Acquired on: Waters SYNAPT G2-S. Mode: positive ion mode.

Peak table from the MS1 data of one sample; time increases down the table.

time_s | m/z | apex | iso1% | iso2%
10 | 550.625 | 4.1e2 | - | -
17 | 759.227 | 5.0e2 | - | -
20 | 322.985 | 4.5e2 | - | -
29 | 362.367 | 7.4e2 | - | -
30 | 685.208 | 4.2e2 | - | -
34 | 832.235 | 1.9e3 | 66 | 60
34 | 179.034 | 1.2e3 | - | -
35 | 232.169 | 2.0e3 | - | -
35 | 283.059 | 1.2e3 | - | -
35 | 685.202 | 1.1e3 | - | -
35 | 299.053 | 1.1e3 | - | -
35 | 243.065 | 1.0e3 | - | -
35 | 224.165 | 5.6e2 | - | -
35 | 149.023 | 4.9e2 | - | -
37 | 127.039 | 1.5e3 | - | -
37 | 289.143 | 1.2e3 | - | -
37 | 356.078 | 1.1e3 | - | -
37 | 181.050 | 8.1e2 | - | -
37 | 158.061 | 6.4e2 | - | -
37 | 224.023 | 6.3e2 | - | -
38 | 248.165 | 1.0e3 | - | -
38 | 146.096 | 1.0e3 | - | -
38 | 277.045 | 9.4e2 | - | -
38 | 137.024 | 6.6e2 | - | -
38 | 203.180 | 5.8e2 | - | -
39 | 148.076 | 1.9e3 | - | -
39 | 139.112 | 1.6e3 | - | -
39 | 137.133 | 1.6e3 | - | -
39 | 165.054 | 1.6e3 | - | -
39 | 204.102 | 1.5e3 | - | -
39 | 183.101 | 8.7e2 | - | -
39 | 220.133 | 8.6e2 | - | -
39 | 103.055 | 7.4e2 | - | -
39 | 134.105 | 5.2e2 | - | -
39 | 169.049 | 5.1e2 | - | -
39 | 132.080 | 4.8e2 | - | -
39 | 294.242 | 4.7e2 | - | -
40 | 355.047 | 2.2e3 | - | -
40 | 275.090 | 1.8e3 | - | -
40 | 267.157 | 1.5e3 | - | -
40 | 264.158 | 8.7e2 | - | -
40 | 286.046 | 7.7e2 | - | -
40 | 368.043 | 6.6e2 | - | -
40 | 219.102 | 5.1e2 | - | -
40 | 229.085 | 4.8e2 | - | -
40 | 187.123 | 4.2e2 | - | -
41 | 246.113 | 2.1e3 | - | -
41 | 117.057 | 1.5e3 | - | -
42 | 177.055 | 1.9e3 | - | -
42 | 315.086 | 1.9e3 | - | -
42 | 381.026 | 1.7e3 | - | -
42 | 347.185 | 1.6e3 | - | -
42 | 214.144 | 1.4e3 | - | -
42 | 610.181 | 6.9e2 | - | -
43 | 289.069 | 1.1e3 | - | -
44 | 211.145 | 2.3e3 | - | -
44 | 157.100 | 2.1e3 | - | -
44 | 165.102 | 1.6e3 | - | -
44 | 206.082 | 1.5e3 | - | -
44 | 201.162 | 1.5e3 | - | -
44 | 180.102 | 1.3e3 | - | -
44 | 124.076 | 1.2e3 | - | -
44 | 291.120 | 1.2e3 | - | -
44 | 219.112 | 9.8e2 | - | -
44 | 218.081 | 8.1e2 | - | -
44 | 220.096 | 7.5e2 | - | -
45 | 114.066 | 2.3e3 | - | -
45 | 175.111 | 2.3e3 | - | -
45 | 201.127 | 2.3e3 | - | -
45 | 163.075 | 2.2e3 | - | -
45 | 233.153 | 2.2e3 | - | -
45 | 177.091 | 2.1e3 | - | -
45 | 147.080 | 2.1e3 | - | -
45 | 239.150 | 2.1e3 | - | -
45 | 192.102 | 2.0e3 | - | -
45 | 149.132 | 2.0e3 | - | -
45 | 236.128 | 2.0e3 | - | -
45 | 205.158 | 2.0e3 | - | -
45 | 322.164 | 2.0e3 | - | -
45 | 249.147 | 2.0e3 | - | -
45 | 225.124 | 2.0e3 | - | -
45 | 196.169 | 2.0e3 | - | -
45 | 126.055 | 1.9e3 | - | -
45 | 336.182 | 1.9e3 | - | -
45 | 277.143 | 1.9e3 | - | -
45 | 123.080 | 1.9e3 | - | -
45 | 279.158 | 1.9e3 | - | -
45 | 190.086 | 1.9e3 | - | -
45 | 128.062 | 1.9e3 | - | -
45 | 169.098 | 1.8e3 | - | -
45 | 160.076 | 1.8e3 | - | -
45 | 274.109 | 1.8e3 | - | -
45 | 161.096 | 1.8e3 | - | -
45 | 245.118 | 1.8e3 | - | -
45 | 194.117 | 1.8e3 | - | -
45 | 253.142 | 1.8e3 | - | -
45 | 189.164 | 1.8e3 | - | -
45 | 416.259 | 1.7e3 | - | -
45 | 185.131 | 1.7e3 | - | -
45 | 117.070 | 1.7e3 | - | -
45 | 223.169 | 1.7e3 | - | -
45 | 291.195 | 1.7e3 | - | -
45 | 187.112 | 1.6e3 | - | -
45 | 115.054 | 1.6e3 | - | -
45 | 199.146 | 1.6e3 | - | -
45 | 125.060 | 1.6e3 | - | -
45 | 126.091 | 1.6e3 | - | -
45 | 229.157 | 1.6e3 | - | -
45 | 203.106 | 1.6e3 | - | -
45 | 171.116 | 1.6e3 | - | -
45 | 232.133 | 1.6e3 | - | -
45 | 233.119 | 1.6e3 | - | -
45 | 141.069 | 1.6e3 | - | -
45 | 250.107 | 1.5e3 | - | -
45 | 259.133 | 1.5e3 | - | -
45 | 210.112 | 1.5e3 | - | -
45 | 195.113 | 1.5e3 | - | -
45 | 212.127 | 1.5e3 | - | -
45 | 167.070 | 1.5e3 | - | -
45 | 306.133 | 1.5e3 | - | -
45 | 289.179 | 1.5e3 | - | -
45 | 361.202 | 1.4e3 | - | -
45 | 194.081 | 1.4e3 | - | -
45 | 163.040 | 1.4e3 | - | -
45 | 222.149 | 1.4e3 | - | -
45 | 213.160 | 1.4e3 | - | -
45 | 213.124 | 1.4e3 | - | -
45 | 207.114 | 1.4e3 | - | -
45 | 143.085 | 1.4e3 | - | -
45 | 129.070 | 1.4e3 | - | -
45 | 277.105 | 1.4e3 | - | -
45 | 178.123 | 1.4e3 | - | -
45 | 112.076 | 1.4e3 | - | -
45 | 180.138 | 1.4e3 | - | -
45 | 150.055 | 1.3e3 | - | -
45 | 215.106 | 1.3e3 | - | -
45 | 293.210 | 1.3e3 | - | -
45 | 166.097 | 1.3e3 | - | -
45 | 249.112 | 1.3e3 | - | -
45 | 173.096 | 1.3e3 | - | -
45 | 192.138 | 1.2e3 | - | -
45 | 221.116 | 1.2e3 | - | -
45 | 233.116 | 1.2e3 | - | -
45 | 109.065 | 1.1e3 | - | -
45 | 164.107 | 1.1e3 | - | -
45 | 138.055 | 1.1e3 | - | -
45 | 165.070 | 1.1e3 | - | -
45 | 159.080 | 1.1e3 | - | -
45 | 301.179 | 1.1e3 | - | -
45 | 205.097 | 1.1e3 | - | -
45 | 138.091 | 1.1e3 | - | -
46 | 368.205 | 2.1e3 | - | -
46 | 120.081 | 2.1e3 | - | -
46 | 153.127 | 2.0e3 | - | -
46 | 200.128 | 2.0e3 | - | -
46 | 257.156 | 2.0e3 | - | -
46 | 363.215 | 1.8e3 | - | -
46 | 286.201 | 1.7e3 | - | -
46 | 251.139 | 1.6e3 | - | -
46 | 195.138 | 1.6e3 | - | -
46 | 218.117 | 1.5e3 | - | -
46 | 238.107 | 1.5e3 | - | -
46 | 295.165 | 1.4e3 | - | -
46 | 172.097 | 1.4e3 | - | -
46 | 280.153 | 1.4e3 | - | -
46 | 240.122 | 1.2e3 | - | -
46 | 210.149 | 1.1e3 | - | -
46 | 149.071 | 9.7e2 | - | -
46 | 261.147 | 9.4e2 | - | -
46 | 222.112 | 9.2e2 | - | -
46 | 161.059 | 7.4e2 | - | -
46 | 232.096 | 7.3e2 | - | -
46 | 315.196 | 6.5e2 | - | -
47 | 261.129 | 2.0e3 | - | -
47 | 223.144 | 1.7e3 | - | -
47 | 162.022 | 1.7e3 | - | -
47 | 251.127 | 1.7e3 | - | -
47 | 191.081 | 1.6e3 | - | -
47 | 243.138 | 1.5e3 | - | -
47 | 271.096 | 1.4e3 | - | -
47 | 224.091 | 1.3e3 | - | -
47 | 254.101 | 1.3e3 | - | -
47 | 251.150 | 1.0e3 | - | -
47 | 279.135 | 9.3e2 | - | -
47 | 168.102 | 8.5e2 | - | -
47 | 221.128 | 8.2e2 | - | -
47 | 193.098 | 8.0e2 | - | -
47 | 111.081 | 5.7e2 | - | -
48 | 142.068 | 2.2e3 | - | -
48 | 236.092 | 1.8e3 | - | -
48 | 124.024 | 1.7e3 | - | -
48 | 137.107 | 1.7e3 | - | -
48 | 193.085 | 1.4e3 | - | -
48 | 128.071 | 1.3e3 | - | -
48 | 329.155 | 1.1e3 | - | -
48 | 315.227 | 1.1e3 | - | -
48 | 100.076 | 1.0e3 | - | -
48 | 301.105 | 9.2e2 | - | -
48 | 206.154 | 9.2e2 | - | -
48 | 263.139 | 8.9e2 | - | -
48 | 212.092 | 8.9e2 | - | -
48 | 194.103 | 8.8e2 | - | -
48 | 186.057 | 7.9e2 | - | -
48 | 150.101 | 7.3e2 | - | -
49 | 167.106 | 2.2e3 | - | -
49 | 196.133 | 1.6e3 | - | -
49 | 555.307 | 1.4e3 | - | -
49 | 127.050 | 1.3e3 | - | -
49 | 135.055 | 8.2e2 | - | -
49 | 267.172 | 7.8e2 | - | -
49 | 302.195 | 7.6e2 | - | -
49 | 245.128 | 7.0e2 | - | -
49 | 230.079 | 6.7e2 | - | -
49 | 199.129 | 6.2e2 | - | -
51 | 156.065 | 1.5e3 | - | -
51 | 122.024 | 1.2e3 | - | -
51 | 267.133 | 8.7e2 | - | -
51 | 286.109 | 6.9e2 | - | -
51 | 286.164 | 6.7e2 | - | -
51 | 148.113 | 6.5e2 | - | -
52 | 255.134 | 1.4e3 | - | -
52 | 249.122 | 5.3e2 | - | -
53 | 244.028 | 8.5e2 | - | -
53 | 240.098 | 5.9e2 | - | -
53 | 231.044 | 5.2e2 | - | -
54 | 313.176 | 5.6e2 | - | -
54 | 349.137 | 4.6e2 | - | -
55 | 200.164 | 1.0e3 | - | -
56 | 249.133 | 8.2e2 | - | -
56 | 137.063 | 5.8e2 | - | -
56 | 254.158 | 5.0e2 | - | -
56 | 265.181 | 4.4e2 | - | -
56 | 832.240 | 3.9e2 | - | -
57 | 235.150 | 5.1e2 | - | -
58 | 223.098 | 8.0e2 | - | -
58 | 212.058 | 7.7e2 | - | -
58 | 279.095 | 5.8e2 | - | -
58 | 280.092 | 5.7e2 | - | -
58 | 256.102 | 5.2e2 | - | -
58 | 225.006 | 5.2e2 | - | -
58 | 251.101 | 4.7e2 | - | -
58 | 202.144 | 4.4e2 | - | -
59 | 114.092 | 8.7e2 | - | -
59 | 758.217 | 7.3e2 | 72 | -
60 | 277.119 | 7.9e2 | - | -
60 | 684.200 | 7.8e2 | - | -
60 | 610.183 | 4.4e2 | - | -
61 | 458.471 | 7.2e2 | - | -
61 | 205.101 | 5.0e2 | - | -
61 | 153.055 | 4.2e2 | - | -
62 | 142.097 | 1.4e3 | - | -
62 | 151.123 | 7.5e2 | - | -
62 | 175.087 | 7.1e2 | - | -
62 | 170.096 | 7.1e2 | - | -
62 | 283.074 | 6.9e2 | - | -
62 | 140.104 | 4.9e2 | - | -
62 | 385.163 | 4.8e2 | - | -
63 | 136.087 | 2.0e3 | - | -
63 | 125.047 | 8.7e2 | - | -
63 | 181.109 | 7.7e2 | - | -
63 | 113.071 | 7.0e2 | - | -
63 | 155.118 | 5.7e2 | - | -
63 | 209.089 | 5.6e2 | - | -
64 | 112.087 | 2.3e3 | - | -
64 | 250.093 | 1.3e3 | - | -
64 | 369.115 | 1.1e3 | - | -
64 | 175.048 | 7.1e2 | - | -
65 | 128.082 | 7.0e2 | - | -
65 | 413.213 | 6.8e2 | - | -
65 | 385.088 | 6.3e2 | - | -
67 | 212.123 | 2.0e3 | - | -
67 | 335.099 | 9.0e2 | - | -
67 | 185.093 | 8.9e2 | - | -
67 | 326.136 | 8.6e2 | - | -
67 | 172.108 | 6.6e2 | - | -
67 | 371.167 | 5.1e2 | - | -
68 | 329.192 | 1.9e3 | - | -
68 | 253.118 | 1.5e3 | - | -
68 | 182.081 | 1.4e3 | - | -
68 | 327.141 | 1.4e3 | - | -
68 | 228.123 | 1.3e3 | - | -
68 | 403.135 | 1.2e3 | - | -
68 | 252.085 | 1.1e3 | - | -
68 | 179.081 | 1.0e3 | - | -
68 | 237.134 | 1.0e3 | - | -
68 | 355.171 | 1.0e3 | - | -
68 | 280.094 | 9.9e2 | - | -
68 | 197.092 | 9.4e2 | - | -
68 | 209.093 | 7.7e2 | - | -
68 | 260.185 | 7.6e2 | - | -
68 | 146.071 | 7.6e2 | - | -
68 | 265.079 | 7.2e2 | - | -
68 | 164.092 | 7.0e2 | - | -
68 | 343.113 | 6.6e2 | - | -
68 | 327.177 | 6.0e2 | - | -
68 | 241.118 | 5.3e2 | - | -
68 | 231.170 | 4.9e2 | - | -
68 | 380.169 | 4.8e2 | - | -
68 | 371.146 | 4.6e2 | - | -
69 | 292.151 | 2.1e3 | - | -
69 | 170.081 | 2.1e3 | - | -
69 | 228.063 | 2.0e3 | - | -
69 | 223.104 | 1.8e3 | - | -
69 | 118.050 | 1.7e3 | - | -
69 | 287.145 | 1.7e3 | - | -
69 | 130.050 | 1.6e3 | - | -
69 | 317.038 | 1.5e3 | - | -
69 | 270.076 | 1.5e3 | - | -
69 | 411.197 | 1.3e3 | 35 | -
69 | 351.103 | 1.1e3 | - | -
69 | 357.151 | 1.0e3 | - | -
69 | 294.109 | 1.0e3 | - | -
69 | 151.087 | 8.9e2 | - | -
69 | 455.164 | 8.8e2 | - | -
69 | 275.124 | 8.5e2 | - | -
69 | 253.061 | 8.4e2 | - | -
69 | 324.120 | 8.3e2 | - | -
69 | 163.086 | 8.2e2 | - | -
69 | 193.072 | 7.1e2 | - | -
69 | 317.156 | 6.8e2 | - | -
69 | 349.136 | 6.8e2 | - | -
69 | 471.083 | 6.5e2 | - | -
69 | 350.083 | 6.2e2 | - | -
69 | 198.076 | 5.9e2 | - | -
69 | 165.102 | 5.7e2 | - | -
69 | 104.071 | 5.3e2 | - | -
69 | 178.097 | 4.4e2 | - | -
70 | 441.114 | 1.7e3 | - | -
70 | 242.102 | 1.3e3 | - | -
70 | 230.138 | 1.2e3 | - | -
70 | 433.122 | 1.1e3 | - | -
70 | 226.107 | 1.1e3 | - | -
70 | 280.151 | 9.9e2 | - | -
70 | 157.097 | 9.1e2 | - | -
70 | 308.127 | 8.8e2 | - | -
70 | 373.182 | 8.7e2 | - | -
70 | 190.133 | 8.4e2 | - | -
70 | 345.166 | 7.7e2 | - | -
70 | 331.170 | 7.0e2 | - | -
70 | 192.087 | 6.2e2 | - | -
70 | 367.077 | 6.0e2 | - | -
70 | 456.125 | 4.7e2 | - | -
70 | 395.150 | 4.5e2 | - | -
70 | 265.064 | 4.4e2 | - | -
70 | 230.120 | 4.1e2 | - | -
70 | 399.105 | 4.0e2 | - | -
71 | 194.190 | 2.3e3 | - | -
71 | 303.133 | 1.9e3 | - | -
71 | 288.083 | 1.3e3 | - | -
71 | 228.085 | 9.5e2 | - | -
71 | 315.103 | 9.2e2 | - | -
71 | 427.170 | 8.7e2 | - | -
71 | 229.065 | 7.3e2 | - | -
71 | 212.060 | 6.5e2 | - | -
71 | 458.091 | 6.2e2 | - | -
71 | 230.101 | 6.2e2 | - | -
71 | 248.114 | 6.0e2 | - | -
71 | 204.086 | 6.0e2 | - | -
71 | 186.076 | 5.6e2 | - | -
71 | 298.094 | 5.2e2 | - | -
71 | 451.113 | 5.2e2 | - | -
71 | 261.123 | 5.1e2 | - | -
71 | 388.163 | 4.5e2 | - | -
72 | 172.097 | 1.2e3 | - | -
72 | 244.094 | 1.1e3 | - | -
72 | 120.056 | 1.1e3 | - | -
72 | 172.040 | 1.1e3 | - | -
72 | 246.111 | 9.6e2 | - | -
72 | 365.110 | 7.6e2 | - | -
72 | 371.073 | 7.4e2 | - | -
72 | 300.084 | 7.4e2 | - | -
72 | 293.154 | 6.3e2 | - | -
72 | 316.147 | 6.3e2 | - | -
72 | 311.122 | 6.2e2 | - | -
72 | 541.093 | 6.1e2 | - | -
72 | 383.130 | 6.1e2 | - | -
72 | 290.098 | 5.9e2 | - | -
72 | 126.091 | 5.8e2 | - | -
72 | 339.123 | 5.7e2 | - | -
72 | 418.121 | 4.8e2 | - | -
72 | 100.036 | 4.0e2 | - | -
73 | 355.099 | 1.9e3 | - | -
73 | 256.114 | 1.6e3 | - | -
73 | 325.089 | 1.4e3 | - | -
73 | 304.059 | 1.3e3 | - | -
73 | 240.120 | 1.1e3 | - | -
73 | 374.120 | 1.0e3 | - | -
73 | 272.111 | 7.3e2 | - | -
73 | 335.146 | 5.7e2 | - | -
73 | 309.150 | 5.7e2 | - | -
73 | 283.115 | 5.6e2 | - | -
73 | 419.140 | 5.2e2 | - | -
73 | 202.144 | 4.8e2 | - | -
74 | 251.149 | 2.0e3 | - | -
74 | 236.122 | 1.7e3 | - | -
74 | 417.132 | 1.4e3 | - | -
74 | 309.109 | 1.2e3 | - | -
74 | 249.069 | 9.4e2 | - | -
74 | 285.134 | 9.4e2 | - | -
74 | 553.292 | 9.4e2 | - | -
